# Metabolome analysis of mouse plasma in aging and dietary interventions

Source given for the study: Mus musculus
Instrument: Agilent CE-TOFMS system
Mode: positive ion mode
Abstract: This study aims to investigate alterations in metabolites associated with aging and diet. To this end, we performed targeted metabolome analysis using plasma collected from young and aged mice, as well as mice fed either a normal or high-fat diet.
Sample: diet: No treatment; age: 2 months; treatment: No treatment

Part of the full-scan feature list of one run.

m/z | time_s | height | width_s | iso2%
116.991 | 1243 | 6.7e3 | 6 | -
64.017 | 1243 | 3.4e3 | 31 | -
84.961 | 1243 | 3.4e3 | 9 | -
297.239 | 1243 | 2.6e3 | 5 | -
425.220 | 1244 | 7.0e3 | 8 | -
162.991 | 1244 | 5.1e3 | 38 | -
93.050 | 1244 | 3.2e3 | 14 | -
385.291 | 1245 | 2.7e3 | 5 | -
66.206 | 1246 | 9.7e3 | 6 | -
66.794 | 1247 | 3.8e3 | 8 | -
297.245 | 1247 | 2.5e3 | 16 | -
276.121 | 1248 | 6.2e3 | 8 | -
66.908 | 1248 | 3.4e3 | 6 | -
66.005 | 1249 | 9.1e3 | 11 | -
66.028 | 1250 | 9.0e3 | 15 | -
65.986 | 1251 | 9.5e3 | 3 | -
116.986 | 1251 | 4.4e3 | 5 | -
151.088 | 1251 | 4.4e3 | 11 | -
117.010 | 1251 | 2.7e3 | 5 | -
68.023 | 1252 | 4.1e3 | 5 | -
66.484 | 1252 | 5.4e3 | 4 | -
68.075 | 1252 | 2.9e3 | 7 | -
197.224 | 1252 | 2.5e3 | 5 | -
66.540 | 1253 | 5.0e3 | 4 | -
66.620 | 1254 | 4.7e3 | 5 | -
267.228 | 1254 | 2.7e3 | 30 | -
385.291 | 1254 | 2.7e3 | 6 | -
97.171 | 1255 | 5.3e3 | 72 | -
116.991 | 1257 | 5.8e3 | 5 | -
68.080 | 1258 | 2.7e3 | 9 | -
116.996 | 1258 | 5.6e3 | 11 | -
68.018 | 1258 | 4.4e3 | 9 | -
162.995 | 1258 | 4.1e3 | 5 | -
135.027 | 1258 | 3.0e3 | 10 | -
165.014 | 1258 | 2.6e3 | 18 | -
182.033 | 1259 | 3.3e3 | 6 | -
66.846 | 1262 | 3.5e3 | 5 | -
297.239 | 1262 | 2.9e3 | 8 | -
66.512 | 1263 | 5.2e3 | 7 | -
66.898 | 1264 | 3.5e3 | 4 | -
67.380 | 1266 | 2.6e3 | 7 | -
107.073 | 1266 | 3.9e3 | 15 | -
68.019 | 1267 | 3.8e3 | 4 | -
66.926 | 1267 | 3.3e3 | 5 | -
425.213 | 1268 | 6.8e3 | 48 | -
425.220 | 1268 | 6.3e3 | 9 | -
66.945 | 1268 | 3.3e3 | 9 | -
68.071 | 1270 | 2.8e3 | 5 | -
297.239 | 1270 | 2.8e3 | 7 | -
83.149 | 1270 | 2.7e3 | 49 | -
66.230 | 1271 | 8.7e3 | 19 | -
66.747 | 1271 | 4.0e3 | 4 | -
377.330 | 1272 | 3.4e3 | 650 | -
66.573 | 1272 | 4.9e3 | 5 | -
68.021 | 1272 | 4.2e3 | 11 | -
135.027 | 1274 | 3.0e3 | 11 | -
151.095 | 1275 | 4.2e3 | 27 | -
135.023 | 1277 | 2.9e3 | 5 | -
116.996 | 1278 | 5.2e3 | 13 | -
66.789 | 1278 | 3.8e3 | 5 | -
66.898 | 1278 | 3.5e3 | 7 | -
87.080 | 1278 | 2.8e3 | 18 | -
183.211 | 1279 | 2.6e3 | 103 | -
55.037 | 1281 | 1.1e4 | 39 | -
64.020 | 1285 | 2.7e3 | 8 | -
67.351 | 1286 | 2.6e3 | 3 | -
107.069 | 1287 | 3.9e3 | 13 | -
162.995 | 1287 | 3.7e3 | 7 | -
68.072 | 1287 | 2.6e3 | 3 | -
116.996 | 1288 | 5.4e3 | 8 | -
135.027 | 1288 | 3.4e3 | 17 | -
182.038 | 1288 | 2.8e3 | 15 | -
66.601 | 1289 | 5.0e3 | 3 | -
66.409 | 1291 | 6.0e3 | 13 | -
65.902 | 1292 | 1.0e4 | 8 | -
66.296 | 1293 | 7.4e3 | 11 | -
297.239 | 1293 | 2.9e3 | 29 | -
66.436 | 1294 | 5.9e3 | 7 | -
425.219 | 1294 | 6.5e3 | 7 | -
66.544 | 1294 | 5.2e3 | 6 | -
68.017 | 1295 | 3.8e3 | 20 | -
93.053 | 1296 | 3.2e3 | 8 | -
182.033 | 1296 | 3.1e3 | 9 | -
385.291 | 1296 | 2.8e3 | 59 | -
87.079 | 1297 | 2.7e3 | 17 | -
97.171 | 1298 | 4.1e3 | 24 | -
164.984 | 1298 | 2.5e3 | 85 | -
66.644 | 1299 | 4.5e3 | 7 | -
66.766 | 1299 | 4.1e3 | 10 | -
135.028 | 1299 | 3.0e3 | 5 | -
165.014 | 1299 | 2.7e3 | 41 | -
66.728 | 1300 | 4.1e3 | 4 | -
93.049 | 1301 | 3.2e3 | 11 | -
66.893 | 1302 | 3.4e3 | 7 | -
66.024 | 1303 | 8.7e3 | 5 | -
425.213 | 1304 | 6.4e3 | 9 | -
66.596 | 1304 | 5.1e3 | 5 | -
153.031 | 1304 | 7.3e3 | 82 | -
134.997 | 1304 | 6.6e3 | 252 | -
165.063 | 1304 | 5.9e3 | 491 | -
219.055 | 1305 | 6.2e3 | 175 | -
66.559 | 1306 | 4.9e3 | 5 | -
107.072 | 1306 | 3.5e3 | 5 | -
66.343 | 1307 | 6.7e3 | 5 | -
66.846 | 1308 | 3.7e3 | 5 | -
64.020 | 1308 | 3.2e3 | 10 | -
93.052 | 1308 | 3.1e3 | 4 | -
66.578 | 1308 | 4.8e3 | 5 | -
67.016 | 1308 | 3.5e3 | 6 | -
65.996 | 1310 | 8.8e3 | 5 | -
66.455 | 1310 | 5.7e3 | 8 | -
97.211 | 1310 | 2.7e3 | 5 | -
147.046 | 1310 | 2.6e3 | 5 | -
65.944 | 1312 | 9.8e3 | 7 | -
68.022 | 1312 | 4.2e3 | 5 | -
67.266 | 1312 | 2.9e3 | 11 | -
64.980 | 1312 | 2.8e3 | 7 | -
425.219 | 1312 | 7.0e3 | 5 | -
66.672 | 1315 | 4.3e3 | 4 | -
65.874 | 1316 | 1.1e4 | 7 | -
68.018 | 1316 | 4.2e3 | 16 | -
107.072 | 1316 | 3.8e3 | 9 | -
116.996 | 1318 | 5.1e3 | 7 | -
66.029 | 1319 | 9.1e3 | 19 | -
425.213 | 1320 | 6.5e3 | 7 | -
67.238 | 1321 | 2.9e3 | 11 | -
66.446 | 1322 | 5.8e3 | 6 | -
425.219 | 1324 | 6.8e3 | 9 | -
66.568 | 1325 | 5.0e3 | 5 | -
67.162 | 1325 | 3.7e3 | 7 | -
66.690 | 1326 | 4.6e3 | 11 | -
68.023 | 1326 | 4.2e3 | 4 | -
87.080 | 1326 | 2.6e3 | 26 | -
69.056 | 1328 | 8.0e3 | 438 | -
385.291 | 1328 | 2.6e3 | 9 | -
107.073 | 1329 | 3.5e3 | 20 | -
457.353 | 1332 | 3.3e3 | 232 | -
116.996 | 1333 | 5.2e3 | 13 | -
162.991 | 1333 | 4.5e3 | 28 | -
425.213 | 1334 | 6.6e3 | 11 | -
66.521 | 1334 | 5.2e3 | 5 | -
64.017 | 1334 | 3.6e3 | 26 | -
68.022 | 1334 | 4.6e3 | 11 | -
83.149 | 1334 | 2.8e3 | 27 | -
66.230 | 1336 | 8.3e3 | 7 | -
51.106 | 1336 | 2.5e3 | 43 | -
93.051 | 1337 | 3.3e3 | 32 | -
65.977 | 1339 | 9.3e3 | 9 | -
116.996 | 1340 | 4.7e3 | 11 | -
162.991 | 1340 | 4.3e3 | 7 | -
64.980 | 1340 | 3.0e3 | 12 | -
67.257 | 1340 | 3.0e3 | 9 | -
68.080 | 1340 | 2.8e3 | 7 | -
55.037 | 1342 | 1.1e4 | 7 | -
66.474 | 1342 | 5.5e3 | 7 | -
107.069 | 1344 | 4.0e3 | 8 | -
64.019 | 1344 | 3.4e3 | 9 | -
66.662 | 1346 | 4.4e3 | 5 | -
68.020 | 1346 | 3.9e3 | 15 | -
197.229 | 1348 | 2.5e3 | 163 | -
182.033 | 1348 | 3.3e3 | 63 | -
116.986 | 1350 | 5.6e3 | 5 | -
182.038 | 1350 | 3.1e3 | 21 | -
162.990 | 1350 | 4.8e3 | 5 | -
135.027 | 1350 | 3.1e3 | 33 | -
83.149 | 1350 | 2.7e3 | 28 | -
65.996 | 1352 | 9.2e3 | 5 | -
107.072 | 1352 | 3.8e3 | 8 | -
425.212 | 1352 | 7.1e3 | 9 | -
97.171 | 1354 | 4.0e3 | 54 | -
65.968 | 1354 | 9.4e3 | 6 | -
162.995 | 1357 | 4.3e3 | 5 | -
385.291 | 1357 | 2.9e3 | 35 | -
67.266 | 1358 | 2.8e3 | 5 | -
297.239 | 1358 | 2.6e3 | 4 | -
68.014 | 1360 | 3.7e3 | 7 | -
267.228 | 1361 | 2.7e3 | 21 | -
66.024 | 1362 | 9.0e3 | 7 | -
183.211 | 1363 | 2.7e3 | 292 | -
66.479 | 1364 | 5.4e3 | 5 | -
425.220 | 1366 | 6.7e3 | 7 | -
66.832 | 1368 | 3.8e3 | 5 | -
182.038 | 1368 | 2.7e3 | 5 | -
425.212 | 1369 | 6.2e3 | 11 | -
97.216 | 1369 | 2.7e3 | 5 | -
297.239 | 1369 | 2.6e3 | 11 | -
64.016 | 1371 | 2.9e3 | 9 | -
66.432 | 1372 | 5.9e3 | 15 | -
66.813 | 1373 | 3.8e3 | 7 | -
55.037 | 1374 | 1.1e4 | 15 | -
66.291 | 1374 | 7.3e3 | 5 | -
66.409 | 1376 | 6.0e3 | 6 | -
66.780 | 1376 | 3.9e3 | 9 | -
182.033 | 1378 | 3.4e3 | 9 | -
69.000 | 1380 | 4.8e3 | 6 | -
311.261 | 1380 | 4.2e3 | 7 | -
107.072 | 1380 | 4.1e3 | 35 | -
66.638 | 1381 | 4.8e3 | 7 | -
93.052 | 1382 | 3.1e3 | 25 | -
66.211 | 1383 | 9.8e3 | 6 | -
